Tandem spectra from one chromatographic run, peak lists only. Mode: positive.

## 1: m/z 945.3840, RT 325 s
109.064 99
149.059 159
150.065 81
249.049 145
323.168 124
328.131 109
337.105 159
339.178 81
371.078 95
371.179 109
389.086 134
468.328 81
527.228 102
631.258 999
632.261 431
633.262 155
634.266 92
637.295 106
649.273 201
649.420 85
650.274 106
777.769 81

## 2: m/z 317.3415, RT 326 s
97.099 24
99.088 25
100.074 23
105.033 252
106.034 43
146.055 24
149.058 999
150.062 187
151.062 28
153.084 29
177.088 29
181.159 23
201.158 30
211.166 26
225.216 24
228.159 28
261.221 24
279.060 25
283.240 30
298.130 28
298.237 28
311.170 29

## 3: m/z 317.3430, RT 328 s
97.102 33
99.074 27
105.033 281
106.036 71
141.093 27
146.972 27
149.059 999
149.128 27
150.063 132
155.102 30
155.143 28
165.126 47
173.021 28
179.174 28
193.165 30
207.177 32
245.227 72
253.256 63
255.078 32
263.237 27
272.172 26
298.319 31

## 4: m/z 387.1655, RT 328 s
131.050 164
131.084 111
135.082 164
145.063 107
145.098 123
147.082 156
153.130 99
158.070 140
161.097 132
173.093 201
191.105 999
192.111 160
237.150 596
238.147 193
252.111 206
254.245 164
282.275 136
305.106 99
323.115 132
341.128 164
359.135 169
371.180 169

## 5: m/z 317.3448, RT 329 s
99.080 56
105.033 260
109.094 99
133.095 49
149.058 999
149.100 46
150.063 242
161.094 61
163.150 46
171.104 53
189.128 49
209.068 56
219.186 46
221.186 53
245.221 44
251.238 56
254.257 49
263.235 95
264.241 49
271.195 46
293.109 51
299.065 49

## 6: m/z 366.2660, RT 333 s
116.065 213
120.921 213
125.093 259
182.062 222
193.088 241
198.107 176
242.148 176
249.153 139
258.094 176
267.160 176
292.228 194
302.084 185
305.110 222
323.121 370
326.021 185
329.252 194
341.130 139
348.256 148
359.130 185
364.143 176
366.261 999

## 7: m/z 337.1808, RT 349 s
127.995 749
153.022 713
215.023 749
276.059 927
317.168 892
335.213 999

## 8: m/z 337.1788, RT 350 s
151.059 536
163.074 512
181.172 658
321.097 585
335.217 341
335.323 463
337.177 999

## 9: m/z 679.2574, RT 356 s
141.112 58
163.075 80
164.083 51
175.096 60
216.085 51
233.135 51
245.230 56
255.218 51
285.191 53
335.217 51
337.104 532
337.181 75
338.105 181
338.199 58
339.127 56
365.134 999
366.132 140
389.182 58
437.263 63
527.205 53
677.391 80
677.461 85

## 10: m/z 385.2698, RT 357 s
121.059 234
125.095 204
133.088 204
138.089 999
196.093 948
197.099 194
210.107 214
227.199 204
251.232 194
261.144 204
273.224 214
285.175 204
321.168 194
332.156 194
353.258 132
354.137 245
364.682 204
367.261 275
367.288 265
383.278 194

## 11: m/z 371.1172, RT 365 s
105.032 999
163.075 805
191.013 77
212.129 77
221.130 84
225.008 116
234.987 120
243.201 84
262.994 84
283.271 84
293.038 77
309.093 165
310.095 155
310.309 116
312.066 84
357.211 88
368.143 95
369.117 77
369.149 155
369.298 81
369.379 98
371.113 531

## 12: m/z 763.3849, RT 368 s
141.088 21
146.983 96
221.053 41
321.143 77
322.141 23
365.136 142
366.133 31
421.231 999
422.235 287
423.238 51
435.086 34
436.091 24
641.808 21

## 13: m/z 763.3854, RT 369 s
146.981 40
221.054 36
321.144 56
365.133 123
366.136 28
421.232 999
422.236 181
423.238 28

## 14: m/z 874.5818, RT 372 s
131.066 70
133.085 67
153.091 76
227.200 687
228.205 156
302.171 70
317.214 67
332.149 60
365.133 60
369.153 60
383.745 73
428.227 89
445.115 60
468.213 73
470.258 67
531.367 92
618.348 76
786.961 70
857.533 223
864.443 73
870.503 108
874.576 999

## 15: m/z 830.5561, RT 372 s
91.057 78
93.071 72
133.081 81
175.129 118
227.197 999
228.202 252
233.175 68
265.140 68
265.182 72
268.175 68
322.195 68
334.195 68
412.170 72
440.855 84
444.301 68
635.315 103
750.366 81
811.433 72
813.529 249
814.510 199
828.128 84
830.547 993

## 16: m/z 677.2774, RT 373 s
105.033 32
156.070 33
167.064 27
177.109 46
227.198 57
244.101 29
255.231 54
297.245 51
335.124 39
337.106 133
337.209 29
338.106 40
345.125 27
363.254 43
365.134 999
366.136 268
367.149 54
399.244 30
462.820 36
663.408 32
667.470 30
673.426 40

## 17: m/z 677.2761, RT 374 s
99.049 50
149.057 65
204.101 46
227.198 48
253.199 48
255.231 46
262.192 50
269.169 46
302.178 46
311.234 50
335.123 69
336.117 48
337.105 127
357.192 48
363.169 75
364.170 46
365.134 999
366.139 379
367.136 96
422.319 46
591.373 48
622.255 65

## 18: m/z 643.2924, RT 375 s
107.082 73
111.042 73
155.145 76
175.112 83
232.122 90
243.127 93
255.236 80
271.150 76
309.122 80
365.132 999
366.139 346
367.145 97
381.123 76
383.909 76
396.698 76
409.221 80
459.280 104
486.890 86
591.301 90
601.385 100
627.467 93
636.921 111

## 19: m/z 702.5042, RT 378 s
102.069 77
133.083 118
163.073 102
177.062 70
177.110 93
209.160 80
221.138 150
222.130 73
227.198 999
228.201 99
229.203 105
241.218 70
265.168 83
309.283 73
341.266 166
357.268 77
369.692 67
421.218 188
437.195 89
481.317 67
685.480 166
702.503 699

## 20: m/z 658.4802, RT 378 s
115.074 71
133.087 71
157.119 196
168.104 64
215.163 71
227.199 999
227.244 59
228.203 241
232.140 83
298.158 57
373.206 99
383.202 159
384.204 111
619.404 125
621.437 78
639.478 62
641.447 232
642.448 154
643.460 64
655.419 62
656.495 431
658.475 701

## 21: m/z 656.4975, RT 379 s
115.074 92
133.083 92
141.112 92
157.121 389
176.137 95
215.162 301
227.199 801
228.203 198
233.174 153
273.201 195
291.220 103
344.220 130
349.173 122
383.198 107
459.260 107
612.299 114
639.474 198
640.458 111
641.453 244
642.449 225
654.404 107
656.493 999

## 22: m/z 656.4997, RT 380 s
154.156 72
157.121 482
158.126 112
175.133 75
215.162 354
221.145 83
227.198 147
233.173 155
254.142 64
255.231 96
273.207 244
343.156 78
437.201 80
544.013 75
619.385 83
637.392 72
639.466 230
641.473 86
646.712 70
653.470 75
654.435 118
656.492 999

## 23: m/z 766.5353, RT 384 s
158.108 91
170.092 91
173.079 87
187.029 91
274.147 100
276.152 91
286.055 91
287.155 108
299.220 91
306.155 104
311.195 91
327.145 87
327.204 120
327.250 100
365.142 91
444.326 91
466.897 104
662.409 91
663.827 104
749.508 129
760.999 108
766.533 999

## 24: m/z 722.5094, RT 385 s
136.080 70
181.100 57
202.141 65
207.046 60
219.115 68
227.124 57
243.121 73
255.230 57
265.169 81
283.271 73
299.244 60
367.295 68
379.153 127
453.950 60
469.345 57
563.361 65
609.746 65
661.427 107
705.482 135
706.483 125
719.444 78
722.505 999

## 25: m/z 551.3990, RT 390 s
124.081 77
133.085 291
166.968 74
177.110 187
197.125 74
317.707 113
338.125 74
338.238 74
387.798 101
391.189 74
429.320 129
461.270 123
473.340 273
517.291 89
541.372 83
542.875 355
543.383 211
543.878 107
545.860 211
548.350 86
549.887 245
551.393 999

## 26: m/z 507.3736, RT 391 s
133.086 129
134.087 64
187.154 49
221.135 58
301.276 61
397.244 58
406.244 61
414.761 138
424.358 62
426.366 55
429.314 328
430.324 50
497.347 65
498.856 680
499.357 309
499.855 123
500.378 59
501.331 227
501.833 159
502.318 79
505.863 182
507.368 999

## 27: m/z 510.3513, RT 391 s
177.108 216
221.134 123
257.244 130
265.161 119
301.280 162
315.799 115
339.292 123
428.268 141
429.318 220
430.327 123
490.353 169
498.853 786
499.356 436
499.857 400
501.335 339
501.830 260
502.342 148
503.303 141
505.860 195
507.368 714
507.869 999
508.364 202

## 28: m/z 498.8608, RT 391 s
102.065 431
109.102 465
133.087 758
157.107 534
177.108 637
188.107 448
199.123 637
222.139 465
239.144 672
269.724 448
313.738 792
338.117 465
345.298 620
406.249 637
414.766 465
415.262 655
490.348 999
495.823 758
496.374 551
497.325 603
497.350 896
497.358 965

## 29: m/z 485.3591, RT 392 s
133.085 169
144.077 70
177.113 63
301.269 55
320.180 63
384.233 55
395.220 61
466.355 76
466.388 90
468.334 53
468.812 64
476.842 999
477.343 520
477.844 154
478.349 73
479.319 506
479.827 64
480.824 98
482.403 114
483.406 78
483.848 81
485.355 952

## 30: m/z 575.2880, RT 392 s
105.029 50
142.940 45
149.061 69
155.098 36
163.076 89
221.127 40
239.087 62
243.152 33
265.106 54
271.162 44
279.210 36
317.193 45
363.245 40
366.233 41
428.268 34
455.332 106
456.342 56
471.323 65
472.339 50
496.417 52
516.776 40
575.281 999

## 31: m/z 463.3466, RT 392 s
133.086 258
177.114 71
178.115 83
232.131 69
243.150 117
258.251 65
295.693 77
362.225 206
370.734 112
371.730 117
373.212 98
385.297 60
446.312 114
446.815 73
454.828 999
455.331 841
455.832 146
456.331 77
457.306 450
457.808 169
461.834 171
463.341 762

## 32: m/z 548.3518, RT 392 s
116.082 59
117.089 61
124.992 54
133.084 72
177.110 79
221.130 61
389.245 54
441.791 59
446.786 54
451.360 607
452.366 165
468.388 999
469.390 241
470.396 99
473.348 101
516.322 61
516.817 77
529.379 68
530.375 140
536.997 59
545.347 72
546.398 81

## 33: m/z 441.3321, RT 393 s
133.085 118
177.112 82
188.103 90
199.122 95
210.115 84
232.129 82
340.207 120
348.721 185
351.195 112
421.354 142
422.348 93
424.297 94
432.816 999
433.315 575
433.818 285
434.320 72
435.294 729
435.794 286
436.300 78
439.378 97
439.822 89
441.328 546

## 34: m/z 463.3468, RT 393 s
133.083 125
145.100 95
210.116 95
232.122 142
257.246 115
295.698 95
301.268 118
317.700 108
355.725 101
362.718 213
370.734 175
371.233 108
373.213 368
446.314 162
453.829 135
454.830 999
455.328 598
457.314 236
457.809 327
461.285 132
461.831 206
463.341 803

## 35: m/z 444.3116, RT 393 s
133.085 362
199.126 103
210.117 112
232.114 129
265.165 144
338.238 107
340.205 164
340.704 139
349.235 81
351.205 269
351.701 296
424.799 83
432.815 288
433.316 406
433.815 276
434.316 132
435.291 999
435.797 535
436.297 261
441.331 137
442.333 151
444.311 620

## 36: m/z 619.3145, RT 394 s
133.088 26
142.937 82
239.234 27
265.095 27
279.196 21
283.247 30
287.150 28
339.245 27
363.244 28
365.134 25
423.255 21
495.349 23
499.358 87
500.363 34
502.372 22
515.360 30
516.353 26
539.426 34
616.488 46
617.357 26
617.411 45
619.308 999

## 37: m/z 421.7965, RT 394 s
133.084 164
135.040 108
163.073 228
166.088 152
199.123 120
221.137 168
265.155 136
276.156 140
289.163 108
329.186 180
377.659 108
393.213 176
394.206 136
407.329 300
410.801 519
411.297 328
413.280 999
413.781 272
414.284 176
419.278 252
419.814 212
421.796 532

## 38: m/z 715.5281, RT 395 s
131.066 64
133.085 425
146.091 63
157.120 180
169.190 63
177.111 184
213.218 119
215.161 134
221.138 282
251.187 64
257.245 253
265.163 224
273.207 71
301.273 195
309.185 116
331.242 113
353.218 100
547.333 161
548.344 85
677.435 111
697.501 95
715.523 999

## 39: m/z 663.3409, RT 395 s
131.007 58
133.086 50
142.937 44
153.079 36
177.110 61
193.041 54
195.064 59
195.121 34
239.086 36
253.221 35
287.143 35
309.124 44
337.178 34
365.132 58
543.381 324
544.394 148
545.393 89
545.460 36
563.406 44
583.432 40
659.515 47
663.335 999

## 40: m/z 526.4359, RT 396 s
126.064 73
133.086 141
135.079 67
147.116 67
177.112 188
183.212 114
195.115 70
220.217 73
271.258 88
298.742 67
309.192 141
315.287 164
317.299 76
327.202 249
428.260 123
436.781 73
508.378 76
509.404 999
510.408 188
511.411 111
523.302 70
526.430 818

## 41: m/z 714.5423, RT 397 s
133.082 171
157.121 258
175.128 92
177.113 109
213.224 109
215.164 117
216.167 76
257.246 100
284.275 90
309.225 106
329.714 68
331.247 100
347.712 73
350.260 71
602.799 71
697.508 201
698.504 84
711.384 90
711.461 106
712.438 71
712.503 114
714.533 999

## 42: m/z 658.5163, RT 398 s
91.047 43
111.046 43
133.084 75
135.117 47
137.128 40
168.114 41
177.111 75
221.134 86
243.145 61
254.142 58
265.165 47
284.263 58
315.283 47
353.206 41
459.276 101
502.521 46
543.384 63
561.390 159
641.482 252
642.483 80
643.498 80
658.508 999

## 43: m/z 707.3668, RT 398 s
131.006 59
133.085 38
200.130 38
235.198 41
287.148 49
365.136 59
385.079 41
542.859 41
543.371 50
587.414 237
588.415 90
603.404 44
607.434 49
608.437 62
627.453 121
627.465 61
628.480 44
686.514 41
703.539 158
704.544 135
705.544 42
707.361 999

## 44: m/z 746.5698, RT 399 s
101.059 42
155.095 47
177.115 53
221.159 39
253.132 41
277.167 39
283.197 54
283.263 63
293.197 42
391.202 57
460.283 50
547.328 51
631.436 51
645.504 76
649.448 687
650.451 152
651.452 76
729.534 154
730.541 51
731.548 50
739.490 41
746.561 999

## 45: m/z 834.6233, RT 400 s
128.054 25
181.196 25
221.138 54
233.955 25
271.258 44
283.259 42
284.275 25
413.214 29
456.754 25
485.307 29
591.987 28
635.379 36
670.441 33
693.974 30
724.476 26
734.553 32
737.501 132
738.501 76
739.515 52
751.518 31
817.590 84
834.615 999

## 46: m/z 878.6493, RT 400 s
97.097 36
135.042 34
266.167 39
283.264 100
293.177 36
373.897 36
556.131 41
781.525 275
782.399 36
782.534 211
795.408 38
795.546 47
796.544 64
847.162 36
861.611 88
862.627 56
863.619 54
871.058 44
871.591 54
872.063 36
876.943 36
878.638 999

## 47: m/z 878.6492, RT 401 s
95.046 38
117.089 40
215.134 40
217.092 38
272.970 43
277.194 40
283.263 69
312.294 42
327.185 42
341.258 55
387.161 42
399.304 40
565.974 43
778.584 59
781.531 87
795.550 45
861.611 114
862.628 81
864.981 42
872.558 40
873.539 57
878.642 999

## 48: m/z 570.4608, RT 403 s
114.136 39
133.085 61
134.092 39
161.125 39
177.085 39
177.112 76
183.212 40
221.136 81
255.227 42
284.272 58
285.215 40
315.287 98
325.201 44
327.199 51
353.220 96
371.227 198
469.237 39
520.819 48
553.428 646
554.435 199
555.428 93
570.456 999

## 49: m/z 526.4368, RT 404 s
117.088 51
127.143 45
133.084 231
158.989 55
177.109 103
178.118 57
221.137 109
227.235 75
239.148 83
309.184 69
313.204 55
315.288 73
327.199 849
328.203 126
329.206 51
421.357 47
436.802 49
509.405 999
510.408 340
511.403 73
518.295 51
526.432 719

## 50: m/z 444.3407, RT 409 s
124.039 52
177.096 42
195.166 46
221.153 60
255.233 42
273.058 48
285.188 42
295.049 40
350.651 46
385.170 35
409.310 44
428.322 31
442.333 33
442.404 33
444.336 999

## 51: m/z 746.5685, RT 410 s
133.084 117
175.096 38
177.111 118
283.174 44
283.262 258
284.267 39
291.274 36
329.242 35
548.320 60
548.357 54
626.412 46
729.527 168
730.539 36
730.971 40
731.543 39
731.977 50
738.990 109
739.480 92
739.993 119
741.468 170
741.962 86
746.564 999

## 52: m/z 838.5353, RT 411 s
133.086 213
177.112 86
199.099 90
281.247 79
283.263 999
284.266 315
287.151 70
305.159 77
375.198 92
393.208 103
437.230 66
501.238 106
632.428 66
676.445 75
827.547 79
834.625 101
835.479 77
835.550 654
836.048 513
836.555 387
836.625 90
838.531 671

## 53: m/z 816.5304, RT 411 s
133.087 138
177.113 115
221.132 92
243.119 98
255.233 117
269.130 75
283.263 999
284.265 328
327.284 61
331.177 102
459.270 69
481.269 100
495.229 94
501.243 92
525.289 86
569.327 67
631.429 88
659.482 77
805.022 123
813.536 493
814.038 704
814.534 393

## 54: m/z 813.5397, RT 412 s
89.059 48
131.068 48
133.085 182
180.133 48
263.127 46
277.151 55
283.262 999
284.263 226
298.179 50
383.186 63
419.224 52
437.201 57
481.263 61
482.280 65
501.915 48
575.278 50
580.995 54
697.363 61
698.404 50
805.020 93
808.971 48
813.535 914

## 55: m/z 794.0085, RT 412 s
133.084 111
177.110 63
227.199 66
243.124 58
281.243 58
283.262 999
284.265 174
285.270 63
327.203 51
337.106 66
375.202 51
500.361 65
525.285 51
609.314 58
752.974 61
754.006 60
783.519 53
790.592 119
791.524 419
791.601 82
792.026 460
793.999 553

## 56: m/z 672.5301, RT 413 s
115.110 146
117.090 78
133.085 37
173.152 426
174.154 49
175.133 45
175.159 37
231.194 197
233.176 56
249.212 40
283.259 102
289.237 48
290.242 60
291.213 36
309.231 40
309.274 67
331.185 35
347.272 65
655.499 197
656.506 97
657.497 43
672.526 999

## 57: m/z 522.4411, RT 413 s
117.089 137
133.085 229
145.123 903
146.122 148
155.102 92
175.130 89
177.110 274
195.961 81
217.177 359
221.132 204
253.186 81
271.218 107
283.267 85
289.240 166
291.218 81
312.157 81
315.290 215
327.199 899
421.349 118
455.200 85
474.345 85
509.404 999

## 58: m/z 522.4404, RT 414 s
117.092 113
127.143 77
131.073 69
133.084 198
145.121 904
146.125 180
175.129 113
177.110 326
217.178 267
221.134 113
227.235 100
239.143 103
265.161 105
283.172 95
283.265 82
315.286 162
327.199 526
383.180 77
443.339 87
506.428 123
509.405 999
510.418 72

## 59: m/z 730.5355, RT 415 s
126.046 101
133.082 94
255.230 616
256.231 182
261.137 101
283.263 999
284.260 191
350.193 91
381.129 78
419.223 78
481.251 101
486.284 88
688.612 81
699.414 84
713.502 81
719.443 140
719.935 88
720.953 97
727.461 91
727.960 149
728.968 104
730.530 736

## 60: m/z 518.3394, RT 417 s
116.047 52
117.088 68
133.084 91
152.118 52
175.133 52
177.090 174
179.101 50
213.138 70
239.145 86
263.184 63
281.244 111
283.262 77
299.065 57
421.350 999
422.356 206
423.356 59
438.374 320
439.380 79
443.335 97
451.994 54
502.828 61
515.373 54

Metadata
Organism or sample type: Homo sapiens
Mass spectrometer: maXis
Study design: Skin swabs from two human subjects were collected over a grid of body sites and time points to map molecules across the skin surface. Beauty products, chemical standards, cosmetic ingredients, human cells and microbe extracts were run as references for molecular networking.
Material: skin swab
Study: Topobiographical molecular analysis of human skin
